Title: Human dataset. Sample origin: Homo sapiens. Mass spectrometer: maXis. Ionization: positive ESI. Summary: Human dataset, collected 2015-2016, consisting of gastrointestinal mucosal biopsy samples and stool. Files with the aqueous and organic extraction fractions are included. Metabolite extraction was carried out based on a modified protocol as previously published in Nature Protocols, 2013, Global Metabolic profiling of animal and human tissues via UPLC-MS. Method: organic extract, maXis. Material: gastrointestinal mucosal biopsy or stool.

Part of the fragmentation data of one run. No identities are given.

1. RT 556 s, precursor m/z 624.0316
477.9876 : 6
540.0042 : 12
622.0285 : 100

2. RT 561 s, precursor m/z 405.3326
101.0644 : 4
109.1044 : 5
119.9557 : 4
123.1154 : 4
125.0085 : 4
131.0174 : 4
132.1003 : 4
136.0730 : 4
141.0354 : 5
147.0204 : 4
150.0875 : 4
167.0110 : 4
169.0258 : 7
175.0824 : 4
181.1545 : 4
184.0760 : 6
185.0735 : 4
185.1628 : 4
189.1244 : 4
203.0140 : 4
223.1333 : 4
241.0202 : 4
244.9491 : 4
245.9331 : 5
260.0677 : 4
264.2678 : 11
273.1490 : 7
274.1578 : 7
278.8793 : 4
291.1643 : 5
318.1645 : 4
321.2078 : 13
335.2615 : 4
339.2251 : 13
403.3151 : 11
405.3316 : 100

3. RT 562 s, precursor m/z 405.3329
95.0964 : 8
109.1013 : 8
122.0570 : 7
163.0251 : 10
163.1521 : 8
169.0284 : 8
172.9898 : 8
179.0152 : 7
181.0796 : 9
184.0743 : 15
185.0816 : 7
203.8902 : 8
207.0643 : 8
209.9085 : 7
217.1143 : 8
226.1393 : 9
229.1087 : 8
239.0442 : 7
264.2758 : 8
273.1432 : 8
274.1593 : 7
283.0107 : 8
291.7718 : 7
291.9144 : 8
321.2084 : 22
322.2229 : 8
334.9196 : 7
339.2207 : 12
350.9790 : 8
357.2436 : 13
360.0374 : 8
360.3143 : 9
365.2991 : 7
403.2909 : 8
403.3209 : 16
405.3314 : 100

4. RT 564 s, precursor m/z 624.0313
477.9877 : 6
540.0049 : 13
622.0291 : 100

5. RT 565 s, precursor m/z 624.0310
393.9696 : 4
477.9885 : 5
540.0049 : 14
622.0288 : 100

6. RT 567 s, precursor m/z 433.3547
108.0677 : 12
149.0063 : 14
150.0163 : 12
156.9819 : 11
167.0128 : 11
170.9934 : 16
181.0520 : 11
183.0204 : 12
183.9817 : 15
187.0083 : 10
189.0252 : 12
194.0428 : 16
194.0677 : 13
198.0057 : 12
199.0139 : 12
202.0482 : 11
203.1375 : 11
210.0023 : 11
210.0320 : 11
227.0488 : 12
229.0737 : 21
230.1369 : 11
238.0376 : 11
252.0632 : 12
264.1236 : 12
265.1195 : 11
284.0560 : 12
288.0836 : 12
313.1879 : 13
313.2631 : 12
318.1440 : 12
320.2250 : 13
375.3149 : 100
376.3174 : 35
431.3374 : 33
433.3552 : 85

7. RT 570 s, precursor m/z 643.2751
101.0559 : 3
112.9649 : 3
123.0353 : 2
133.0950 : 3
170.1243 : 3
175.1069 : 3
199.9028 : 3
200.9355 : 4
219.9945 : 3
231.0744 : 3
235.1654 : 3
238.8405 : 3
272.8047 : 3
294.1903 : 2
301.1933 : 3
306.9714 : 3
310.1522 : 5
332.1487 : 3
334.1949 : 3
348.1940 : 3
362.3063 : 3
375.1599 : 3
392.1980 : 3
396.0929 : 3
446.9473 : 3
457.1491 : 3
465.3412 : 3
471.9074 : 3
482.0919 : 3
496.3272 : 3
531.4599 : 3
557.3418 : 3
571.3803 : 3
622.2902 : 3
623.3063 : 3
643.2719 : 100

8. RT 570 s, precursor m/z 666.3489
115.9548 : 10
121.0962 : 9
123.1103 : 8
149.0239 : 9
170.9861 : 10
171.0095 : 12
180.1055 : 8
220.1331 : 9
232.2119 : 8
252.0809 : 8
270.1813 : 8
311.1668 : 12
334.1561 : 8
339.1515 : 12
351.2570 : 8
357.7953 : 9
372.1794 : 8
378.2475 : 9
381.1834 : 10
406.3571 : 9
428.9532 : 9
431.3649 : 8
433.1275 : 16
433.1617 : 17
478.3161 : 8
510.3520 : 8
565.2352 : 12
582.4230 : 11
591.9987 : 10
621.2932 : 100
621.4069 : 9
622.0140 : 63
622.2959 : 35
623.0053 : 17
623.2908 : 18
625.9739 : 9

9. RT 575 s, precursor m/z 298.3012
102.0886 : 17
103.0698 : 3
115.9611 : 8
116.1031 : 6
119.9786 : 4
123.1123 : 3
130.1184 : 6
133.9699 : 4
135.9658 : 5
136.0810 : 4
158.1493 : 3
160.8757 : 4
165.0166 : 3
167.0990 : 4
170.1032 : 3
174.8926 : 4
179.0583 : 4
184.1236 : 3
189.8577 : 5
198.8696 : 3
201.1973 : 4
203.8847 : 3
207.8701 : 4
208.8732 : 4
215.8810 : 6
217.8648 : 3
217.8868 : 3
225.8733 : 3
226.2154 : 3
230.1292 : 4
231.8966 : 3
234.8603 : 3
235.8893 : 7
246.9188 : 4
258.2369 : 3
298.3011 : 100

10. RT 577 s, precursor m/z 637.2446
147.1037 : 10
239.0226 : 6
336.9919 : 37
337.9947 : 6
393.0489 : 42
394.0525 : 8
469.0715 : 11
525.1288 : 37
526.1323 : 12
581.1877 : 100
582.1896 : 36
583.1923 : 7
637.2451 : 32

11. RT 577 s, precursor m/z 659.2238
101.9701 : 1
111.0346 : 1
159.8883 : 1
168.0553 : 1
173.9789 : 1
184.0562 : 2
195.0792 : 1
225.9299 : 1
266.9608 : 1
268.0922 : 1
287.1056 : 1
306.1186 : 1
311.1293 : 1
324.1436 : 3
335.0192 : 1
346.1924 : 1
361.1149 : 2
391.1288 : 2
448.7043 : 1
525.1372 : 1
527.1325 : 1
536.0062 : 1
562.5854 : 1
581.1859 : 2
583.1911 : 4
583.2516 : 1
621.1265 : 1
638.2515 : 1
639.2397 : 3
639.3039 : 2
640.2622 : 1
642.2221 : 1
644.5261 : 1
656.4952 : 1
657.6365 : 1
659.2239 : 100

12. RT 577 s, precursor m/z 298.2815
102.0862 : 5
107.0764 : 5
109.0901 : 5
112.9825 : 7
116.1033 : 6
117.9474 : 8
119.9445 : 6
128.1003 : 5
130.1126 : 6
131.0939 : 6
149.0476 : 5
155.9692 : 5
157.8765 : 5
158.1463 : 5
158.9873 : 6
166.9645 : 5
172.1694 : 5
186.1692 : 5
193.8760 : 5
194.8516 : 6
195.0626 : 5
197.8960 : 5
211.0567 : 5
215.8745 : 5
215.9037 : 5
219.2018 : 6
221.0213 : 5
225.8608 : 5
231.9356 : 5
235.0639 : 8
235.8710 : 8
253.1440 : 5
257.2293 : 7
280.2683 : 14
291.1608 : 5
298.2797 : 100
